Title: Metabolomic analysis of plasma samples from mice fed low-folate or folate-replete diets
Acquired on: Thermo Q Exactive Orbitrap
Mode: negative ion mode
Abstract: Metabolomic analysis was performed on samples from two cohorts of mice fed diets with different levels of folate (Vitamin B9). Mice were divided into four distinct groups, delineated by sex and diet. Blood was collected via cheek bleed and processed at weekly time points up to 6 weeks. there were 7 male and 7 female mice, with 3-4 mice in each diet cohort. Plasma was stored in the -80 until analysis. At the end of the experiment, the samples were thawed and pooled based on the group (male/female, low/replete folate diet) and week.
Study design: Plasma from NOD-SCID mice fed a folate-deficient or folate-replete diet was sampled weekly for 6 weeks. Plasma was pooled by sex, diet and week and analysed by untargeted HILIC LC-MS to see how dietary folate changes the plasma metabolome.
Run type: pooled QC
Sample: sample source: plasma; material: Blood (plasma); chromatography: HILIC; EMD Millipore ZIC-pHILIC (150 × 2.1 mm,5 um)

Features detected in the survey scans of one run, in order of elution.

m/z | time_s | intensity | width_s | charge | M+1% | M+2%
278.125 | 414 | 2.5e4 | 13 | - | - | -
105.936 | 415 | 2.0e5 | 242 | - | - | -
234.934 | 415 | 7.1e4 | 19 | - | - | -
173.093 | 415 | 4.6e4 | 15 | - | - | -
183.042 | 415 | 3.0e4 | 14 | - | - | -
125.025 | 415 | 2.7e4 | 24 | - | - | -
305.037 | 415 | 2.6e4 | 11 | - | - | -
412.075 | 415 | 2.5e4 | 82 | - | - | -
138.942 | 415 | 2.5e4 | 50 | - | - | -
205.833 | 416 | 2.0e5 | 217 | - | - | -
207.831 | 416 | 8.8e4 | 195 | - | - | -
172.008 | 416 | 8.4e4 | 11 | - | - | -
230.104 | 416 | 7.4e4 | 16 | - | - | -
216.100 | 418 | 1.4e5 | 13 | - | - | -
265.045 | 418 | 9.5e4 | 15 | - | - | -
360.972 | 418 | 2.3e4 | 8 | - | - | -
146.083 | 420 | 2.6e5 | 14 | - | - | -
633.179 | 420 | 4.1e4 | 106 | - | - | -
376.072 | 420 | 3.8e4 | 14 | - | - | -
166.047 | 420 | 2.6e4 | 26 | - | - | -
155.047 | 421 | 2.6e5 | 13 | - | - | -
221.067 | 421 | 1.5e5 | 14 | - | - | -
140.979 | 421 | 5.1e4 | 116 | - | - | -
398.874 | 421 | 4.4e4 | 58 | - | - | -
320.048 | 421 | 3.9e4 | 13 | - | - | -
420.856 | 421 | 3.8e4 | 56 | - | - | -
458.840 | 421 | 2.7e4 | 64 | - | - | -
215.068 | 422 | 7.8e4 | 14 | - | - | -
136.992 | 422 | 6.7e4 | 137 | - | - | -
79.957 | 422 | 6.1e4 | 26 | - | - | -
161.010 | 422 | 5.0e4 | 13 | - | - | -
176.057 | 422 | 2.9e4 | 21 | - | - | -
140.011 | 422 | 2.5e4 | 124 | - | - | -
128.072 | 424 | 6.0e4 | 19 | - | - | -
395.033 | 424 | 2.6e4 | 11 | - | - | -
380.863 | 425 | 4.8e4 | 62 | - | - | -
158.046 | 425 | 3.3e4 | 20 | - | - | -
265.093 | 425 | 2.7e4 | 16 | - | - | -
114.902 | 426 | 2.8e4 | 110 | - | - | -
293.115 | 427 | 1.8e5 | 16 | 1 | 17 | -
75.009 | 427 | 1.1e5 | 16 | - | - | -
320.896 | 427 | 6.9e4 | 98 | - | - | -
491.992 | 427 | 3.5e4 | 73 | - | - | -
299.914 | 427 | 2.4e4 | 49 | - | - | -
143.047 | 428 | 5.2e4 | 13 | - | - | -
355.099 | 428 | 5.2e4 | 63 | - | - | -
281.113 | 428 | 4.4e4 | 20 | - | - | -
153.093 | 428 | 3.3e4 | 100 | - | - | -
157.026 | 428 | 3.3e4 | 12 | - | - | -
292.034 | 428 | 2.7e4 | 16 | - | - | -
429.138 | 428 | 2.4e4 | 7 | - | - | -
255.172 | 430 | 6.3e4 | 16 | - | - | -
233.078 | 430 | 4.8e4 | 12 | - | - | -
116.067 | 430 | 3.9e4 | 11 | - | - | -
256.137 | 430 | 3.8e4 | 12 | - | - | -
342.136 | 430 | 2.5e4 | 67 | - | - | -
166.062 | 431 | 3.6e4 | 57 | - | - | -
94.984 | 431 | 3.6e4 | 23 | - | - | -
291.037 | 431 | 3.5e4 | 17 | - | - | -
168.078 | 431 | 2.6e4 | 18 | - | - | -
180.034 | 431 | 2.4e4 | 27 | - | - | -
203.835 | 432 | 1.8e5 | 216 | - | - | -
171.067 | 432 | 1.4e5 | 56 | - | - | -
197.082 | 432 | 3.1e4 | 35 | - | - | -
328.001 | 432 | 2.3e4 | 16 | - | - | -
255.133 | 433 | 2.6e5 | 13 | - | - | -
114.937 | 433 | 1.3e5 | 80 | - | - | -
217.109 | 433 | 1.2e5 | 14 | - | - | -
248.925 | 433 | 8.1e4 | 14 | - | - | -
127.077 | 433 | 7.7e4 | 39 | - | - | -
250.923 | 433 | 4.6e4 | 14 | - | - | -
390.982 | 433 | 4.4e4 | 18 | - | - | -
390.951 | 433 | 4.2e4 | 21 | - | - | -
262.029 | 433 | 4.0e4 | 13 | - | - | -
186.115 | 433 | 3.4e4 | 156 | - | - | -
121.082 | 433 | 3.0e4 | 13 | - | - | -
371.976 | 433 | 2.6e4 | 15 | - | - | -
93.019 | 433 | 2.5e4 | 27 | - | - | -
368.015 | 433 | 2.5e4 | 12 | - | - | -
366.981 | 433 | 2.3e4 | 8 | - | - | -
372.972 | 434 | 1.0e5 | 20 | - | - | -
327.161 | 434 | 9.3e4 | 18 | - | - | -
100.986 | 434 | 8.1e4 | 389 | - | - | -
294.994 | 434 | 5.8e4 | 20 | - | - | -
296.051 | 434 | 3.8e4 | 13 | - | - | -
116.075 | 434 | 3.6e4 | 11 | - | - | -
116.068 | 434 | 3.5e4 | 14 | - | - | -
179.022 | 434 | 3.2e4 | 13 | - | - | -
450.949 | 434 | 2.8e4 | 16 | - | - | -
149.046 | 436 | 2.0e5 | 13 | - | - | -
261.147 | 436 | 5.1e4 | 11 | - | - | -
364.983 | 436 | 4.7e4 | 11 | - | - | -
152.024 | 436 | 3.8e4 | 14 | - | - | -
253.020 | 437 | 3.7e4 | 14 | - | - | -
152.987 | 437 | 2.5e4 | 13 | - | - | -
395.870 | 437 | 2.4e4 | 49 | - | - | -
250.073 | 438 | 9.1e4 | 14 | - | - | -
170.083 | 438 | 4.6e4 | 135 | - | - | -
166.047 | 438 | 2.6e4 | 31 | - | - | -
192.024 | 438 | 2.6e4 | 35 | - | - | -
277.932 | 438 | 2.5e4 | 52 | - | - | -
125.061 | 438 | 2.3e4 | 76 | - | - | -
311.114 | 438 | 2.3e4 | 99 | - | - | -
304.067 | 439 | 3.2e4 | 14 | - | - | -
359.881 | 439 | 2.9e4 | 89 | - | - | -
227.104 | 439 | 2.5e4 | 39 | - | - | -
78.967 | 439 | 2.3e4 | 30 | - | - | -
319.068 | 440 | 7.7e4 | 16 | - | - | -
181.037 | 440 | 7.0e4 | 14 | - | - | -
94.984 | 440 | 3.4e4 | 24 | - | - | -
167.054 | 440 | 3.1e4 | 64 | - | - | -
282.085 | 442 | 2.5e5 | 14 | 1 | 10 | -
253.117 | 442 | 8.7e4 | 10 | - | - | -
290.030 | 442 | 5.2e4 | 63 | - | - | -
165.077 | 442 | 3.0e4 | 13 | - | - | -
172.001 | 442 | 3.0e4 | 138 | - | - | -
151.077 | 442 | 2.8e4 | 36 | - | - | -
326.962 | 443 | 1.3e5 | 12 | - | - | -
357.885 | 443 | 3.1e4 | 110 | - | - | -
327.986 | 443 | 2.9e4 | 38 | - | - | -
284.025 | 443 | 2.5e4 | 37 | - | - | -
204.914 | 444 | 7.4e4 | 64 | - | - | -
377.984 | 444 | 3.1e4 | 66 | - | - | -
366.036 | 444 | 3.0e4 | 76 | - | - | -
174.978 | 444 | 2.5e4 | 10 | - | - | -
404.940 | 445 | 1.4e5 | 13 | 1 | 20 | -
482.917 | 445 | 3.8e4 | 11 | - | - | -
366.081 | 445 | 3.5e4 | 11 | - | - | -
345.024 | 445 | 2.7e4 | 11 | - | - | -
364.085 | 445 | 2.4e4 | 7 | - | - | -
325.145 | 446 | 1.2e5 | 13 | - | - | -
632.176 | 446 | 9.7e4 | 145 | - | - | -
300.040 | 446 | 9.5e4 | 66 | - | - | -
154.049 | 446 | 5.4e4 | 12 | - | - | -
288.022 | 448 | 1.8e5 | 12 | - | - | -
257.116 | 448 | 1.2e5 | 10 | - | - | -
298.094 | 448 | 5.3e4 | 14 | - | - | -
132.067 | 448 | 4.8e4 | 11 | - | - | -
325.985 | 448 | 2.5e4 | 12 | - | - | -
247.119 | 448 | 2.5e4 | 17 | - | - | -
175.073 | 449 | 5.3e4 | 12 | - | - | -
331.159 | 449 | 2.4e4 | 11 | - | - | -
260.014 | 450 | 4.3e4 | 12 | - | - | -
294.036 | 450 | 3.5e4 | 14 | - | - | -
300.073 | 450 | 2.3e4 | 8 | - | - | -
132.868 | 451 | 2.6e5 | 129 | - | - | -
79.957 | 451 | 5.8e4 | 62 | - | - | -
125.097 | 451 | 3.0e4 | 49 | - | - | -
402.135 | 451 | 2.8e4 | 16 | - | - | -
279.907 | 451 | 2.4e4 | 89 | - | - | -
215.104 | 451 | 2.3e4 | 21 | - | - | -
134.865 | 452 | 1.7e5 | 122 | - | - | -
249.008 | 452 | 8.2e4 | 18 | - | - | -
235.954 | 453 | 4.4e4 | 77 | - | - | -
187.109 | 455 | 2.2e5 | 13 | - | - | -
317.113 | 455 | 6.0e4 | 10 | - | - | -
243.088 | 455 | 4.7e4 | 139 | - | - | -
376.072 | 456 | 1.0e5 | 14 | 1 | 18 | -
151.062 | 456 | 9.1e4 | 13 | - | - | -
333.013 | 456 | 2.5e4 | 11 | - | - | -
869.719 | 457 | 5.2e4 | 30 | - | - | -
313.932 | 457 | 5.0e4 | 82 | - | - | -
180.059 | 457 | 3.9e4 | 13 | - | - | -
159.030 | 457 | 3.6e4 | 76 | - | - | -
199.062 | 457 | 2.3e4 | 95 | - | - | -
269.115 | 458 | 6.7e4 | 12 | - | - | -
461.978 | 458 | 3.7e4 | 14 | - | - | -
308.082 | 458 | 3.1e4 | 14 | - | - | -
166.047 | 458 | 2.6e4 | 11 | - | - | -
870.219 | 458 | 2.4e4 | 6 | - | - | -
287.126 | 459 | 1.3e5 | 14 | - | - | -
308.014 | 459 | 1.0e5 | 18 | - | - | -
119.050 | 459 | 5.3e4 | 12 | - | - | -
594.212 | 459 | 4.1e4 | 11 | - | - | -
271.094 | 459 | 3.3e4 | 21 | - | - | -
180.058 | 459 | 3.1e4 | 5 | - | - | -
384.001 | 459 | 2.8e4 | 12 | - | - | -
242.042 | 461 | 2.2e5 | 18 | - | - | -
432.010 | 461 | 1.6e5 | 18 | 1 | 21 | 12
414.000 | 461 | 1.1e5 | 15 | 1 | 26 | -
405.106 | 461 | 1.0e5 | 12 | 1 | 27 | -
370.870 | 461 | 7.6e4 | 81 | - | - | -
252.069 | 461 | 6.9e4 | 17 | - | - | -
413.137 | 461 | 5.8e4 | 15 | - | - | -
258.016 | 461 | 5.1e4 | 18 | - | - | -
427.087 | 461 | 4.0e4 | 12 | - | - | -
94.984 | 461 | 3.6e4 | 38 | - | - | -
424.027 | 461 | 3.6e4 | 13 | - | - | -
348.006 | 461 | 3.4e4 | 19 | - | - | -
194.119 | 461 | 3.1e4 | 88 | - | - | -
312.900 | 461 | 2.9e4 | 86 | - | - | -
306.077 | 461 | 2.8e4 | 49 | - | - | -
358.004 | 461 | 2.3e4 | 12 | - | - | -
212.076 | 462 | 1.7e5 | 17 | - | - | -
401.183 | 462 | 1.4e5 | 14 | - | - | -
189.091 | 462 | 1.3e5 | 14 | - | - | -
163.041 | 462 | 1.0e5 | 13 | - | - | -
399.098 | 462 | 8.5e4 | 11 | - | - | -
142.999 | 462 | 8.1e4 | 32 | - | - | -
369.111 | 462 | 7.2e4 | 17 | - | - | -
